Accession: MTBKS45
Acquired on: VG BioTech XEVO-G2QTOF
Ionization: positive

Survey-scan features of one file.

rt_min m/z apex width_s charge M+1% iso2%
1.84 247.058 8.2e2 2 - - -
1.84 127.039 1.1e3 2 - - -
1.85 121.065 1.5e3 3 1 17 -
1.86 138.091 7.3e2 2 - - -
1.89 133.105 9.4e2 2 - - -
1.92 372.111 9.8e2 1 - - -
1.93 210.062 1.7e3 3 - - -
1.93 372.115 1.4e3 2 - - -
1.96 132.102 1.1e4 3 - - -
1.96 133.105 1.2e3 2 - - -
2.01 141.959 6.6e2 1 - - -
2.02 186.957 6.4e2 1 - - -
2.02 342.140 6.7e2 2 - - -
2.02 180.088 1.8e3 2 - - -
2.05 254.162 1.1e3 3 - - -
2.08 253.129 7.3e2 3 - - -
2.08 124.039 1.1e3 2 - - -
2.10 306.101 3.0e3 3 - - -
2.11 158.964 1.1e3 1 1 17 -
2.13 538.132 7.1e2 2 - - -
2.14 538.126 7.3e2 3 - - -
2.20 209.045 1.0e3 3 - - -
2.20 286.139 7.7e2 3 - - -
2.20 186.957 6.4e2 3 - - -
2.20 226.071 3.0e3 3 - - -
2.21 210.077 3.1e3 2 - - -
2.22 164.071 1.0e3 2 1 12 -
2.24 146.063 2.9e3 3 - - -
2.27 289.071 2.7e3 3 1 18 -
2.27 138.055 7.4e2 3 - - -
2.35 131.048 9.7e2 3 - - -
2.35 166.086 2.1e4 3 1 12 -
2.35 120.080 1.2e4 3 1 11 -
2.35 149.061 1.2e3 1 - - -
2.35 454.174 6.8e2 2 - - -
2.35 358.089 9.2e2 4 1 20 -
2.35 131.050 8.4e2 1 - - -
2.36 149.058 8.6e2 1 - - -
2.36 485.213 1.9e3 3 1 30 -
2.38 240.051 5.2e3 3 1 12 -
2.39 365.191 1.0e3 3 1 16 -
2.41 158.081 2.5e3 5 - - -
2.43 358.091 1.0e3 4 - - -
2.45 195.123 6.4e2 2 - - -
2.45 312.127 7.3e2 2 - - -
2.45 231.050 8.4e2 2 - - -
2.46 127.039 7.5e2 2 1 12 -
2.46 333.059 7.9e2 2 - - -
2.46 225.075 6.9e2 2 1 16 -
2.49 220.118 2.4e3 2 - - -
2.49 206.044 9.2e2 2 - - -
2.55 192.143 8.4e2 1 - - -
2.56 192.141 7.7e2 2 - - -
2.60 392.103 6.7e2 2 1 21 -
2.60 188.111 9.3e2 2 1 18 -
2.60 400.146 6.4e2 2 - - -
2.61 238.093 1.0e3 3 - - -
2.63 130.064 7.1e2 2 - - -
2.67 186.957 8.4e2 6 - - -
2.69 339.112 8.3e2 1 - - -
2.71 339.107 2.0e3 4 - - -
2.71 321.097 9.7e2 3 - - -
2.74 239.148 7.2e2 2 - - -
2.80 186.957 8.3e2 4 - - -
2.81 160.078 7.7e2 2 - - -
2.83 205.097 3.9e3 2 1 12 -
2.83 189.072 1.1e3 1 - - -
2.83 188.070 8.0e3 2 1 15 -
2.83 162.043 7.2e2 1 - - -
2.84 189.072 8.9e2 1 - - -
2.85 189.075 7.3e2 1 - - -
2.86 536.131 8.7e2 1 1 23 16
2.86 180.051 5.2e3 3 - - -
2.86 162.040 2.3e3 3 1 11 9
2.86 343.106 7.3e2 2 - - -
2.86 114.037 6.8e2 3 - - -
2.86 324.093 1.9e3 2 - - -
2.86 132.047 1.7e3 3 - - -
2.86 342.104 4.1e3 3 - - -
2.87 395.014 7.7e2 3 1 33 -
2.97 186.956 7.3e2 5 - - -
3.02 225.076 1.0e3 2 - - -
3.03 415.163 8.8e2 2 - - -
3.04 254.106 7.0e2 2 - - -
3.04 252.109 6.5e3 3 - - -
3.04 414.161 3.8e3 3 - - -
3.04 202.127 4.1e3 3 - - -
3.04 253.112 9.3e2 2 - - -
3.05 203.130 6.7e2 1 - - -
3.07 207.059 1.2e4 3 1 15 6
3.07 369.112 3.8e3 1 1 22 8
3.07 498.172 6.4e2 2 1 40 -
3.07 369.110 3.8e3 3 1 22 4
3.07 130.065 3.3e3 3 - - -
3.10 757.218 4.4e3 3 1 29 11
3.10 449.106 1.1e3 1 - - -
3.21 1137.298 1.4e3 3 1 63 17
3.24 1137.295 1.4e3 1 - - -
3.25 742.228 2.3e3 3 - - -
3.25 433.113 2.0e3 3 1 23 8
3.25 207.065 7.9e2 2 - - -
3.25 741.225 6.5e3 3 - - -
3.25 595.166 2.3e3 3 - - -
3.27 353.135 7.8e2 2 - - -
3.27 207.066 6.9e2 2 - - -
3.28 743.225 6.6e2 1 1 22 -
3.33 186.957 7.1e2 13 - - -
3.35 386.119 7.6e2 0 - - -
3.35 440.041 9.5e2 3 - - -
3.36 664.108 7.1e2 2 - - -
3.36 224.068 1.4e3 2 - - -
3.37 404.156 9.2e2 3 - - -
3.37 225.077 1.2e4 3 1 15 -
3.37 175.040 1.6e3 2 - - -
3.37 386.123 1.1e3 3 - - -
3.37 387.128 6.9e2 2 - - -
3.37 207.066 2.9e4 3 1 14 2
3.37 224.070 1.4e3 1 - - -
3.37 441.047 7.9e2 3 1 21 -
3.38 425.085 2.0e3 3 1 20 -
3.38 432.187 1.2e3 2 - - -
3.39 440.038 8.2e2 2 - - -
3.39 538.193 6.9e2 2 - - -
3.42 225.149 6.4e2 1 - - -
3.42 207.138 1.3e3 2 - - -
3.44 193.126 1.8e3 2 - - -
3.44 186.956 6.9e2 3 - - -
3.44 449.108 1.0e3 2 - - -
3.45 611.161 4.0e3 3 1 38 7
3.45 209.155 8.9e2 2 - - -
3.45 373.125 6.9e2 1 - - -
3.47 111.020 6.4e2 1 - - -
3.47 404.156 1.0e3 1 - - -
3.50 399.122 2.9e3 3 - - -
3.50 237.070 3.9e3 2 - - -
3.51 160.076 2.9e3 2 1 11 -
3.54 209.155 9.0e2 2 - - -
3.54 432.263 6.9e2 0 - - -
3.55 1344.357 5.3e3 4 1 47 13
3.55 233.086 1.0e3 2 - - -
3.55 225.149 7.2e2 1 - - -
3.55 207.139 5.3e3 3 - - -
3.56 1343.353 7.6e3 4 - - -
3.56 425.158 1.1e3 2 1 20 -
3.56 208.143 9.3e2 2 - - -
3.56 1346.365 7.4e2 3 - - -
3.58 425.157 7.1e2 1 - - -
3.59 110.020 7.1e2 1 - - -
3.59 339.109 3.1e3 3 - - -
3.59 321.099 1.0e3 2 1 36 -
3.60 809.254 1.2e3 3 1 33 -
3.60 647.199 1.1e3 2 1 40 -
3.61 340.112 7.2e2 2 1 33 -
3.64 354.119 1.1e3 1 - - -
3.64 160.076 2.5e3 2 - - -
3.65 353.168 9.5e2 1 1 20 -
3.65 186.957 6.9e2 6 - - -
3.66 191.145 7.4e2 3 - - -
3.67 353.174 7.8e2 2 - - -
3.67 209.155 2.0e3 3 - - -
3.67 235.182 4.2e4 3 1 19 -
3.67 433.114 1.7e3 3 - - -
3.68 596.172 1.9e3 2 1 22 -
3.68 595.168 5.9e3 4 - - -
3.68 237.187 6.9e2 3 - - -
3.70 172.098 2.8e3 3 1 11 -
3.70 339.107 1.5e3 3 - - -
3.71 218.103 8.0e2 2 - - -
3.71 596.167 1.3e3 2 - - -
3.72 449.109 1.6e3 2 1 27 -
3.73 596.175 9.1e2 1 - - -
3.75 186.956 7.3e2 1 - - -
3.75 625.180 9.4e2 2 - - -
3.75 186.959 6.7e2 2 - - -
3.76 443.297 1.1e3 2 1 24 -
3.80 186.957 7.2e2 3 - - -
3.85 207.138 9.1e2 2 1 22 -
3.85 799.340 6.9e2 3 1 30 -
3.86 310.144 8.0e2 1 2 44 -
3.87 111.020 6.7e2 3 - - -
3.88 186.956 8.3e2 10 - - -
3.92 110.020 8.2e2 4 - - -
3.96 433.113 4.4e3 2 1 26 5
3.97 579.171 5.9e3 3 1 33 -
3.98 339.107 1.2e3 4 1 28 -
3.98 975.241 4.2e3 5 1 54 -
3.98 399.124 6.7e2 0 - - -
3.99 160.078 6.7e2 1 - - -
3.99 321.096 6.6e2 2 - - -
3.99 977.247 7.6e2 4 1 39 -
4.00 225.149 1.6e3 3 - - -
4.00 165.127 1.0e3 3 - - -
4.00 207.139 3.2e3 3 - - -
4.01 160.076 2.4e3 3 1 17 -
4.01 399.122 1.7e3 3 1 32 -
4.01 237.070 3.0e3 3 - - -
4.01 130.065 9.9e2 3 - - -
4.05 111.020 7.4e2 3 - - -
4.06 219.103 7.4e2 2 - - -
4.13 339.108 1.7e3 4 - - -
4.15 186.957 7.9e2 2 - - -
4.15 111.021 6.8e2 3 - - -
4.16 355.119 8.5e2 2 - - -
4.18 186.959 7.1e2 1 - - -
4.22 1182.300 1.1e3 2 - - -
4.23 386.142 6.3e2 1 - - -
4.24 1075.168 1.1e3 3 - - -
4.24 358.114 1.7e3 3 - - -
4.24 225.077 4.7e3 3 - - -
4.24 698.193 1.1e3 2 - - -
4.25 207.066 7.1e4 3 1 15 -
4.25 182.191 4.6e3 3 1 19 -
4.25 517.135 1.3e3 3 1 33 -
4.25 679.153 1.0e3 2 1 53 -
4.25 323.077 2.7e3 2 1 22 4
4.25 331.118 8.6e2 2 - - -
4.25 1076.170 8.2e2 2 1 43 -
4.25 383.111 7.5e2 1 - - -
4.25 647.127 6.5e3 7 - - -
4.25 1181.303 2.3e3 4 1 70 -
4.25 383.114 6.4e2 4 - - -
4.25 340.080 4.7e3 4 - - -
4.25 175.039 4.3e3 3 - - -
4.26 341.086 2.7e3 3 1 22 -
4.26 735.086 9.5e2 3 - - -
4.26 386.146 6.6e2 1 - - -
4.26 648.129 2.1e3 4 - - -
4.26 719.122 7.4e2 2 - - -
4.26 176.043 7.6e2 2 - - -
4.27 325.060 1.2e3 1 - - -
4.27 339.072 7.0e2 2 - - -
4.27 1182.317 1.1e3 1 - - -
4.28 239.093 8.7e2 2 - - -
4.28 679.152 6.4e2 4 - - -
4.28 436.182 6.6e2 2 1 32 -
4.28 1183.311 6.5e2 2 - - -
4.28 469.184 1.2e3 4 - - -
4.30 229.976 7.7e2 1 - - -
4.31 735.089 7.7e2 3 - - -
4.31 353.170 8.1e2 2 - - -
4.31 359.121 6.9e2 1 - - -
4.32 335.161 7.8e2 3 - - -
4.32 735.081 8.2e2 2 1 39 -
4.32 435.026 1.3e3 2 1 45 -
4.32 358.115 3.7e3 3 - - -
4.32 379.044 2.8e3 3 1 18 11
4.32 469.180 7.7e2 1 - - -
4.33 325.057 1.3e3 8 - - -
4.33 386.147 8.8e2 3 - - -
4.33 339.072 7.0e2 3 - - -
4.33 359.116 6.5e2 3 - - -
4.34 435.022 6.4e2 1 - - -
4.35 435.028 7.9e2 1 - - -
4.38 379.047 7.1e2 1 - - -
4.42 114.037 1.1e3 2 - - -
4.42 111.020 7.4e2 6 - - -
4.42 178.036 2.1e3 3 1 8 8
4.43 217.107 7.3e2 2 - - -
4.46 335.063 1.0e3 2 - - -
4.47 207.140 1.1e3 2 - - -
4.58 186.957 9.2e2 16 - - -
4.63 209.155 9.6e2 3 - - -
4.63 133.101 7.3e2 2 - - -
4.63 191.144 1.3e3 2 1 24 -
4.64 186.956 6.8e2 1 - - -
4.65 130.967 6.3e2 3 - - -
4.67 575.177 1.8e3 2 1 32 -
4.74 110.020 1.1e3 4 - - -
4.82 111.020 1.0e3 12 - - -
4.88 186.957 1.1e3 10 - - -
4.94 207.066 7.0e2 3 - - -
4.94 369.118 2.0e3 2 - - -
4.96 202.127 1.3e3 2 1 19 -
5.04 207.160 7.1e2 2 - - -
5.04 439.197 6.8e2 2 1 29 -
5.05 191.145 1.1e3 3 - - -
5.27 336.111 7.9e2 3 - - -
5.31 236.116 1.2e3 3 - - -
5.45 161.095 6.6e2 1 - - -
5.46 161.097 7.8e2 3 1 20 -
5.46 179.108 7.7e2 2 - - -
5.48 191.144 1.8e3 3 - - -
5.48 421.189 6.3e2 1 - - -
5.48 543.209 2.2e3 3 1 32 -
5.48 525.199 1.9e3 2 1 26 -
5.57 559.207 7.5e2 2 - - -
5.60 186.959 9.3e2 1 - - -
5.95 111.021 1.5e3 1 - - -
6.17 186.957 1.3e3 35 - - -
6.39 112.018 9.0e2 21 - - -
6.48 158.962 3.3e3 210 1 8 -
6.56 186.954 8.0e2 1 - - -
6.66 130.967 9.0e2 4 - - -
6.68 205.144 9.1e2 3 - - -
6.69 227.126 1.2e3 4 - - -
6.81 112.018 1.0e3 8 - - -
7.06 228.197 7.0e2 2 - - -
7.28 214.090 8.9e2 1 - - -
7.32 214.091 1.7e3 3 - - -
7.42 130.967 6.9e2 9 - - -
7.48 288.290 6.4e2 4 - - -
7.51 182.985 6.8e2 7 - - -
7.69 130.966 8.0e2 7 - - -
7.76 186.957 1.4e3 46 - - -
7.77 149.024 1.4e3 5 - - -
7.78 177.055 1.5e3 5 - - -
7.96 130.967 7.5e2 4 - - -
8.12 184.986 7.3e2 2 - - -
8.38 186.957 1.1e3 11 - - -
8.48 129.127 9.5e2 3 - - -
8.57 186.956 1.2e3 9 - - -
8.60 112.018 2.0e3 33 - - -
8.60 186.959 8.0e2 1 - - -
8.65 110.020 2.2e3 134 - - -
8.67 219.175 1.3e3 5 1 25 -
8.68 111.116 7.0e2 5 - - -
8.75 186.957 1.1e3 26 - - -
8.83 184.986 1.1e3 7 - - -
8.92 111.521 6.5e2 6 - - -
8.99 354.287 1.1e3 5 - - -
9.01 111.521 7.6e2 3 - - -
9.05 184.986 9.1e2 9 - - -
9.39 200.200 1.3e3 1 - - -
9.43 184.984 8.9e2 1 - - -
9.44 200.202 2.3e3 5 1 11 -
9.53 186.957 7.5e2 11 - - -
9.68 186.958 8.2e2 2 - - -
9.80 204.139 1.1e3 4 - - -
9.88 186.981 6.4e2 1 - - -
9.91 113.017 6.4e2 4 - - -
10.01 158.961 9.4e2 12 - - -
10.07 111.523 6.3e2 1 - - -
10.10 223.990 6.9e2 1 - - -
10.19 223.990 8.0e2 3 - - -
10.23 265.199 1.2e3 3 - - -
10.24 297.147 1.5e3 3 - - -
10.24 185.118 3.2e3 3 - - -
10.24 281.173 2.5e3 3 1 16 -
10.24 290.233 7.0e2 2 - - -
10.24 259.191 6.5e3 3 1 17 2
10.24 111.044 2.0e3 3 1 12 -
10.24 129.055 4.8e3 3 - - -
10.24 300.075 9.9e2 1 1 28 -
10.25 101.059 8.5e2 2 - - -
10.28 223.989 7.8e2 3 - - -
10.32 186.984 8.1e2 1 - - -
10.35 195.993 7.4e2 2 - - -
10.41 279.159 9.4e2 3 - - -
10.42 158.961 9.2e2 2 - - -
10.42 149.023 3.4e3 2 - - -
10.43 205.086 6.8e2 3 - - -
10.43 184.987 1.2e3 3 - - -
10.44 113.016 7.4e2 2 - - -
10.47 182.962 1.0e3 9 - - -
10.47 186.982 8.7e2 2 - - -
10.51 223.986 7.6e2 1 - - -
10.52 186.982 7.5e2 4 - - -
10.56 195.992 8.8e2 3 - - -
10.59 195.997 6.9e2 1 - - -
10.60 223.988 1.4e3 12 - - -
10.61 111.521 1.5e3 5 - - -
10.64 186.982 7.7e2 8 - - -
10.65 112.018 3.6e3 47 - - -
10.65 184.985 1.8e3 23 - - -
10.65 139.988 9.9e2 15 - - -
10.67 111.020 8.2e3 65 - - -
10.67 195.993 8.6e2 4 - - -
10.67 113.017 7.3e2 6 - - -
10.68 182.962 1.2e3 12 - - -
10.69 111.522 9.4e2 2 - - -
10.88 171.149 8.9e2 1 - - -
10.89 570.595 7.9e2 1 - - -
10.90 110.020 1.1e3 2 - - -
10.90 639.279 1.2e3 3 - - -
10.90 692.613 7.3e2 1 - - -
10.90 199.170 2.1e3 2 - - -
10.90 403.232 9.9e2 2 - - -
10.91 111.117 1.3e3 2 - - -
10.92 598.628 1.8e3 1 1 48 13
10.92 599.620 6.9e2 1 1 33 -
10.94 607.255 1.5e3 2 1 56 13
10.94 570.454 6.8e2 4 - - -
10.95 391.284 7.5e2 8 - - -
10.95 279.160 6.9e2 6 1 22 -
10.96 626.660 1.3e3 2 1 55 12
10.97 149.023 2.4e3 9 - - -
10.97 171.149 1.5e3 8 - - -
10.97 228.234 9.0e2 1 - - -
10.97 354.284 7.9e2 3 - - -
10.97 702.528 7.9e2 1 - - -
10.97 170.096 1.1e3 10 - - -
10.97 338.341 9.0e2 6 - - -
10.98 249.207 6.6e2 4 - - -
10.98 263.237 4.7e3 1 - - -
10.98 196.066 6.3e2 2 - - -
10.99 280.264 1.3e4 1 1 21 -
10.99 245.227 1.7e3 2 1 24 -
10.99 212.166 7.9e2 1 - - -
10.99 282.276 6.6e2 1 - - -
10.99 264.240 8.6e2 2 - - -
